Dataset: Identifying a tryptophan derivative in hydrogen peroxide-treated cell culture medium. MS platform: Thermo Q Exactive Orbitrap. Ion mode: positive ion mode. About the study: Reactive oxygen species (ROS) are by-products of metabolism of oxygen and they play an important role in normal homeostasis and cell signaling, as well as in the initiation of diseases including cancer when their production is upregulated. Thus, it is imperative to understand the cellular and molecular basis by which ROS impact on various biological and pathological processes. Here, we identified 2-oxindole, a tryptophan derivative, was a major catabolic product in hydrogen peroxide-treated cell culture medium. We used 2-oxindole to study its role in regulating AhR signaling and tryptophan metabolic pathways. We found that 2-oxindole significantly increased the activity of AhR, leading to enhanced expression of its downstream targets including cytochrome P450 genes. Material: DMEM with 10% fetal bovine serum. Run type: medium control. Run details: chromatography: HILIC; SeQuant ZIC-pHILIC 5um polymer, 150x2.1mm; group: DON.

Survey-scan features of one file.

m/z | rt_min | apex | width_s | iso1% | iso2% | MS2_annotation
171.1487 | 0.20 | 1.1e6 | 25 | 5 | - |
114.0915 | 0.28 | 9.8e5 | 27 | 5 | - |
144.9819 | 1.02 | 2.0e6 | 148 | 3 | 46 |
128.9534 | 2.00 | 5.8e5 | 137 | - | - |
104.0709 | 2.39 | 7.2e5 | 143 | - | - |
234.0765 | 2.39 | 6.4e5 | 135 | 5 | - |
171.1124 | 2.43 | 9.8e5 | 140 | 5 | - | C8H15N2O2+
212.0945 | 2.50 | 8.3e6 | 70 | 6 | 3 |
504.3226 | 2.59 | 1.5e6 | 14 | 31 | - |
538.5182 | 2.59 | 6.7e5 | 14 | 35 | - |
760.5834 | 2.63 | 8.0e6 | 17 | 42 | 9 | PC 34:1, C42H82NO8P [M+H]+
782.5678 | 2.63 | 2.7e6 | 17 | 50 | - |
654.3306 | 2.63 | 2.5e6 | 13 | 36 | 7 |
746.6045 | 2.63 | 2.4e6 | 17 | 43 | 11 |
786.5992 | 2.63 | 2.4e6 | 17 | 43 | - | PC 36:2, C44H84NO8P [M+H]+
810.5991 | 2.63 | 2.4e6 | 17 | 51 | 20 | PC 38:4, C46H84NO8P [M+H]+
788.6151 | 2.63 | 1.8e6 | 18 | 48 | 14 |
808.5834 | 2.63 | 1.8e6 | 17 | 49 | - |
734.5686 | 2.63 | 1.6e6 | 17 | 48 | 12 |
794.6037 | 2.63 | 1.4e6 | 17 | 48 | 30 | PC O-38:5, C46H84NO7P [M+H]+
718.5733 | 2.63 | 1.2e6 | 19 | 47 | - |
416.3723 | 2.63 | 7.3e5 | 17 | 27 | - |
792.5882 | 2.63 | 6.5e5 | 16 | 57 | - |
724.5262 | 2.63 | 5.4e5 | 18 | 45 | 24 |
371.3144 | 2.66 | 4.8e7 | 14 | 25 | 3 |
388.3409 | 2.66 | 3.7e7 | 14 | 23 | 2 |
391.2829 | 2.66 | 2.3e6 | 14 | 23 | - |
758.5680 | 2.66 | 1.7e6 | 16 | 47 | - | PC 34:2, C42H80NO8P [M+H]+
768.5887 | 2.66 | 1.3e6 | 17 | 49 | - |
744.5889 | 2.66 | 1.2e6 | 19 | 46 | - |
766.5731 | 2.66 | 1.1e6 | 17 | 49 | - |
772.6201 | 2.66 | 9.8e5 | 19 | 52 | - |
440.3147 | 2.66 | 7.1e5 | 14 | 27 | - |
794.6254 | 2.66 | 6.3e5 | 19 | 44 | 67 |
453.4039 | 2.66 | 6.1e5 | 16 | 37 | - |
746.5687 | 2.66 | 5.4e5 | 19 | 45 | 17 |
366.3721 | 2.70 | 4.3e6 | 16 | 23 | 3 |
732.5525 | 2.70 | 2.6e6 | 19 | 45 | - |
362.3407 | 2.70 | 1.7e6 | 16 | 28 | - |
364.3564 | 2.70 | 1.6e6 | 16 | 26 | - |
706.5369 | 2.70 | 9.9e5 | 19 | 46 | 11 |
425.3725 | 2.70 | 8.7e5 | 16 | 34 | - |
452.3206 | 2.70 | 8.2e5 | 16 | 28 | - |
101.0601 | 2.70 | 7.7e5 | 21 | - | - |
338.3408 | 2.73 | 1.8e7 | 19 | 22 | 2 | C22H44NO+
312.3252 | 2.73 | 2.8e6 | 18 | 17 | - |
354.3356 | 2.73 | 2.0e6 | 18 | 23 | - |
310.3095 | 2.73 | 1.6e6 | 17 | 20 | - |
300.1980 | 2.73 | 1.5e6 | 18 | 33 | - |
352.3200 | 2.73 | 1.3e6 | 16 | 22 | - |
347.2472 | 2.73 | 1.3e6 | 17 | 27 | - |
350.3043 | 2.73 | 1.2e6 | 17 | 23 | - |
308.2938 | 2.73 | 1.1e6 | 17 | 24 | - |
466.1743 | 2.73 | 1.0e6 | 16 | 19 | - |
360.3251 | 2.73 | 7.7e5 | 19 | 31 | - |
405.2888 | 2.73 | 6.5e5 | 17 | 37 | - |
399.2495 | 2.73 | 5.7e5 | 18 | 23 | - |
174.1274 | 2.77 | 1.8e7 | 21 | 12 | - |
284.2940 | 2.77 | 5.1e6 | 17 | 17 | - |
326.3045 | 2.77 | 4.8e6 | 19 | 18 | - | C20H40NO2+
369.3463 | 2.77 | 7.9e5 | 19 | 21 | - |
293.1900 | 2.80 | 1.0e6 | 19 | 27 | - |
371.2473 | 2.80 | 9.5e5 | 19 | 31 | - |
307.1894 | 2.80 | 7.8e5 | 15 | 18 | - |
295.2259 | 2.80 | 5.9e5 | 17 | 24 | - |
322.2004 | 2.80 | 5.5e5 | 17 | 20 | - |
328.3201 | 2.83 | 9.4e6 | 21 | 18 | 2 |
393.2847 | 2.83 | 5.4e6 | 19 | 20 | 2 |
282.2783 | 2.83 | 2.7e6 | 19 | 17 | - |
259.1897 | 2.83 | 2.0e6 | 19 | 13 | - |
376.2583 | 2.83 | 1.3e6 | 17 | 17 | 8 |
306.2782 | 2.83 | 1.1e6 | 17 | 20 | 17 |
279.2310 | 2.83 | 1.1e6 | 17 | 21 | - |
270.2784 | 2.83 | 9.2e5 | 17 | 18 | - |
348.2886 | 2.83 | 8.4e5 | 19 | 24 | - |
703.5734 | 2.83 | 8.0e5 | 36 | - | - |
305.1738 | 2.83 | 6.8e5 | 17 | - | - |
500.3781 | 2.83 | 6.4e5 | 19 | 31 | - |
286.2368 | 2.83 | 6.2e5 | 16 | 16 | - |
273.2238 | 2.83 | 5.7e5 | 19 | - | - |
256.2627 | 2.83 | 5.7e5 | 20 | 16 | - |
300.2889 | 2.86 | 1.8e7 | 19 | 16 | 1 | NAE 16:0, C18H37NO2 [M+H]+
272.2001 | 2.86 | 1.4e6 | 16 | 19 | - |
280.2627 | 2.86 | 8.2e5 | 18 | 18 | - |
432.2369 | 2.86 | 8.1e5 | 16 | 31 | - |
404.2056 | 2.89 | 4.8e7 | 16 | 23 | 3 | C22H30NO6+
387.1790 | 2.89 | 3.2e7 | 16 | 24 | 2 |
149.0231 | 2.89 | 5.1e6 | 14 | 5 | - |
177.0543 | 2.89 | 4.1e6 | 12 | 7 | - |
223.0960 | 2.89 | 3.1e6 | 12 | 11 | - |
267.1220 | 2.89 | 3.0e6 | 16 | 12 | - | C14H19O5+
105.0702 | 2.89 | 2.5e6 | 14 | 6 | - |
442.3363 | 2.89 | 1.3e6 | 14 | 21 | - |
307.2159 | 2.89 | 1.3e6 | 18 | 23 | - |
121.0649 | 2.89 | 1.1e6 | 16 | - | - | C8H9O+
316.1357 | 2.89 | 1.0e6 | 18 | 18 | - |
311.1844 | 2.89 | 9.4e5 | 14 | 23 | - |
118.0653 | 2.89 | 5.9e5 | 18 | - | - |
272.2575 | 2.92 | 1.4e6 | 18 | 14 | - |
277.7110 | 2.92 | 6.8e5 | 18 | - | - |
331.2159 | 2.94 | 1.6e7 | 19 | 22 | 2 |
243.1824 | 2.94 | 7.4e6 | 17 | 22 | - |
288.1044 | 2.94 | 5.5e6 | 16 | 12 | 4 |
384.2945 | 2.94 | 2.3e6 | 12 | 19 | - |
232.1690 | 2.94 | 1.7e6 | 14 | 13 | - |
209.0592 | 2.94 | 1.4e6 | 12 | 12 | - |
256.1688 | 2.94 | 1.3e6 | 14 | 17 | - |
241.0852 | 2.94 | 1.0e6 | 12 | 14 | - |
430.2019 | 2.94 | 1.0e6 | 16 | 24 | - |
508.1792 | 2.94 | 7.4e5 | 16 | 28 | - |
258.2056 | 2.94 | 5.8e5 | 16 | - | - |
300.1586 | 2.98 | 3.4e7 | 17 | 18 | 1 |
524.3698 | 2.98 | 3.6e6 | 20 | 29 | 5 | LPC 18:0, C26H54NO7P [M+H]+
316.2109 | 2.98 | 3.3e6 | 14 | 13 | - |
206.0664 | 2.98 | 1.9e6 | 12 | - | - | C8H16NOS2+
309.2262 | 3.01 | 2.5e6 | 12 | 14 | 4 | C15H33O6+
326.2528 | 3.01 | 1.6e6 | 12 | 14 | - | C15H36NO6+
228.1953 | 3.01 | 1.6e6 | 17 | 12 | - |
116.0530 | 3.01 | 1.1e6 | 14 | - | - |
199.1801 | 3.03 | 2.9e6 | 12 | 7 | - | C11H23N2O+
295.1797 | 3.03 | 1.3e6 | 17 | 20 | - |
258.1481 | 3.03 | 1.3e6 | 19 | - | - | C16H20NO2+
522.3542 | 3.03 | 1.3e6 | 19 | 27 | - | LPC 18:1, C26H52NO7P [M+H]+
243.1268 | 3.03 | 1.2e6 | 12 | - | - |
328.2320 | 3.06 | 3.1e6 | 12 | 10 | - |
202.1222 | 3.06 | 1.1e6 | 13 | 9 | - | C13H16NO+
203.1209 | 3.06 | 8.1e5 | 10 | - | - |
298.1852 | 3.06 | 7.6e5 | 13 | 21 | - |
229.1364 | 3.09 | 5.9e6 | 12 | 8 | 3 |
187.1260 | 3.09 | 3.9e6 | 12 | 6 | - |
88.0221 | 3.09 | 1.1e6 | 20 | - | - |
225.1955 | 3.12 | 1.9e7 | 15 | 11 | - | Dicyclohexylurea, C13H24N2O [M+H]+
284.2059 | 3.12 | 8.0e6 | 12 | 9 | - |
251.1847 | 3.12 | 6.2e6 | 12 | 9 | - |
496.3385 | 3.12 | 5.7e6 | 17 | 21 | 3 | LPC 16:0, C24H50NO7P [M+H]+
267.1794 | 3.12 | 3.2e6 | 10 | 8 | - |
178.0352 | 3.12 | 1.7e6 | 8 | - | - |
220.0456 | 3.12 | 1.5e6 | 10 | - | - |
351.1548 | 3.12 | 9.7e5 | 20 | 18 | - |
223.1535 | 3.15 | 3.0e6 | 8 | 8 | - |
240.1798 | 3.15 | 1.6e6 | 10 | 9 | - |
520.3311 | 3.15 | 6.4e5 | 11 | 27 | - |
314.2162 | 3.15 | 5.5e5 | 11 | - | - |
213.1591 | 3.17 | 8.7e7 | 13 | 11 | - | C11H21N2O2+
222.1119 | 3.17 | 1.5e6 | 11 | 9 | - | C12H16NO3+
476.3053 | 3.17 | 1.3e6 | 11 | 20 | - |
88.0762 | 3.17 | 1.1e6 | 13 | - | - |
171.1488 | 3.20 | 4.2e7 | 13 | 9 | - |
270.1902 | 3.20 | 2.5e6 | 9 | 11 | - |
217.1001 | 3.20 | 1.2e6 | 11 | 8 | - |
253.1637 | 3.20 | 1.1e6 | 11 | 10 | - |
215.0956 | 3.20 | 1.1e6 | 13 | - | - |
244.1901 | 3.23 | 2.6e6 | 11 | 11 | - |
432.2792 | 3.23 | 2.1e6 | 12 | 18 | - |
226.1795 | 3.23 | 1.5e6 | 11 | 10 | - |
324.0825 | 3.23 | 1.1e6 | 14 | 13 | 9 |
175.0897 | 3.23 | 1.0e6 | 8 | - | - |
183.1012 | 3.23 | 8.8e5 | 19 | - | - |
73.0766 | 3.23 | 5.4e5 | 9 | - | - |
209.1380 | 3.25 | 2.3e6 | 7 | 6 | 13 |
226.1643 | 3.25 | 9.5e5 | 9 | 8 | - |
282.0721 | 3.25 | 8.0e5 | 12 | 13 | - |
388.2529 | 3.27 | 2.9e6 | 11 | 15 | - |
193.1431 | 3.30 | 4.0e6 | 7 | 6 | - |
233.1101 | 3.30 | 1.0e6 | 18 | 11 | - |
210.1696 | 3.30 | 1.0e6 | 9 | - | - |
221.0738 | 3.32 | 1.4e7 | 13 | 10 | 3 | 2-(4-Morpholinyl)benzothiazole, C11H12N2OS [M+H]+
344.2269 | 3.32 | 9.0e6 | 8 | 13 | 2 |
201.1229 | 3.32 | 2.2e6 | 8 | 6 | 4 |
165.0309 | 3.32 | 2.2e6 | 9 | - | - | C5H10O4P+
327.2004 | 3.32 | 1.3e6 | 7 | 12 | - |
179.0634 | 3.32 | 1.1e6 | 12 | 8 | - |
172.1329 | 3.32 | 9.1e5 | 9 | - | - |
245.1853 | 3.32 | 6.6e5 | 10 | 12 | - |
187.1073 | 3.32 | 5.4e5 | 9 | - | - |
300.2007 | 3.35 | 7.3e7 | 8 | 13 | 8 | C12H30NO7+
283.1742 | 3.35 | 2.5e7 | 8 | 11 | 1 |
157.1332 | 3.35 | 8.2e6 | 8 | 4 | - | C8H17N2O+
156.1380 | 3.35 | 4.2e6 | 8 | 4 | 8 |
159.1125 | 3.35 | 3.6e6 | 8 | 4 | - |
265.1637 | 3.35 | 2.2e6 | 8 | 8 | - | C12H25O6+
215.1385 | 3.35 | 1.1e6 | 8 | - | - |
182.0574 | 3.35 | 1.0e6 | 9 | - | - |
326.1969 | 3.35 | 9.0e5 | 7 | - | - |
190.1434 | 3.35 | 8.7e5 | 9 | - | - |
274.2730 | 3.35 | 7.9e5 | 20 | 17 | - |
262.1639 | 3.35 | 7.0e5 | 10 | - | - |
142.0974 | 3.35 | 6.1e5 | 9 | - | - |
239.1482 | 3.38 | 2.2e8 | 9 | 11 | 1 | C10H23O6+
256.1746 | 3.38 | 1.4e8 | 9 | 11 | 1 | C10H22O6 [M+NH4]+
176.0736 | 3.38 | 1.5e6 | 7 | - | - |
261.1299 | 3.38 | 9.0e5 | 13 | - | - |
282.1709 | 3.38 | 8.6e5 | 7 | - | - |
116.0708 | 3.38 | 8.4e5 | 10 | - | - |
231.1698 | 3.38 | 7.1e5 | 9 | - | - |
276.1221 | 3.38 | 5.5e5 | 7 | - | - |
279.1428 | 3.42 | 1.5e6 | 20 | 12 | - |
239.0830 | 3.42 | 1.1e6 | 6 | - | - |
194.1172 | 3.42 | 1.0e6 | 12 | - | - |
296.1694 | 3.42 | 7.1e5 | 21 | 13 | - |
